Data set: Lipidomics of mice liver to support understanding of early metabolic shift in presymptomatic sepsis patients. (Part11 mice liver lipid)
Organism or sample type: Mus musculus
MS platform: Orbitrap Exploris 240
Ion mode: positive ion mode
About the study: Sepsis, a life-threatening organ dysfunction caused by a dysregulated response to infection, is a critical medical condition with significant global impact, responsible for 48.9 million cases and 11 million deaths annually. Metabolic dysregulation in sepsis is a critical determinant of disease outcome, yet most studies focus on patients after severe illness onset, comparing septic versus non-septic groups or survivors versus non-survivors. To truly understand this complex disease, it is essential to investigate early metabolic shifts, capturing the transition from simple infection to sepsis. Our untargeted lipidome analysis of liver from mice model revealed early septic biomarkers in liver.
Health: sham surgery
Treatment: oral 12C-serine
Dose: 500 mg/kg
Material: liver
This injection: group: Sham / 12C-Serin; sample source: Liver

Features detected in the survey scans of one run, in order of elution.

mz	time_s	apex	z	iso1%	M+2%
1449.087	612	2.9e5	-	-	-
756.551	612	2.6e5	-	-	-
1399.074	612	5.5e5	1	73	51
1049.200	613	2.2e5	-	-	-
887.542	613	1.7e5	-	-	-
396.332	613	1.5e5	-	-	-
686.573	614	1.0e6	1	37	-
663.496	614	1.6e6	1	45	14
679.471	614	1.4e6	-	-	-
700.588	614	3.8e5	-	-	-
239.149	614	1.5e5	-	-	-
1044.203	615	1.1e6	1	96	87
288.922	615	2.7e5	-	-	-
716.525	615	1.7e5	-	-	-
282.905	616	3.0e5	-	-	-
1073.234	616	1.5e5	1	97	69
214.918	618	2.5e5	-	-	-
1100.267	618	2.1e5	1	100	98
350.892	619	2.1e5	-	-	-
637.481	621	3.6e5	-	-	-
371.241	622	8.2e5	1	22	-
802.282	622	2.7e5	-	-	-
653.453	622	2.6e5	1	45	-
232.928	622	1.5e5	-	-	-
236.168	622	3.2e5	-	-	-
632.525	622	3.1e5	1	37	-
943.484	622	2.4e5	-	-	-
826.558	622	2.1e5	-	-	-
632.458	622	2.1e5	-	-	-
859.516	622	1.8e5	-	-	-
832.582	623	6.4e5	1	51	-
690.517	623	5.3e5	-	-	-
878.268	623	4.3e5	-	-	-
712.586	623	4.0e5	1	71	-
1105.169	623	2.8e5	1	88	46
892.284	623	2.7e5	-	-	-
926.254	623	2.5e5	-	-	-
508.582	623	2.1e5	-	-	-
875.492	624	6.1e5	1	34	-
876.268	624	5.7e5	-	-	-
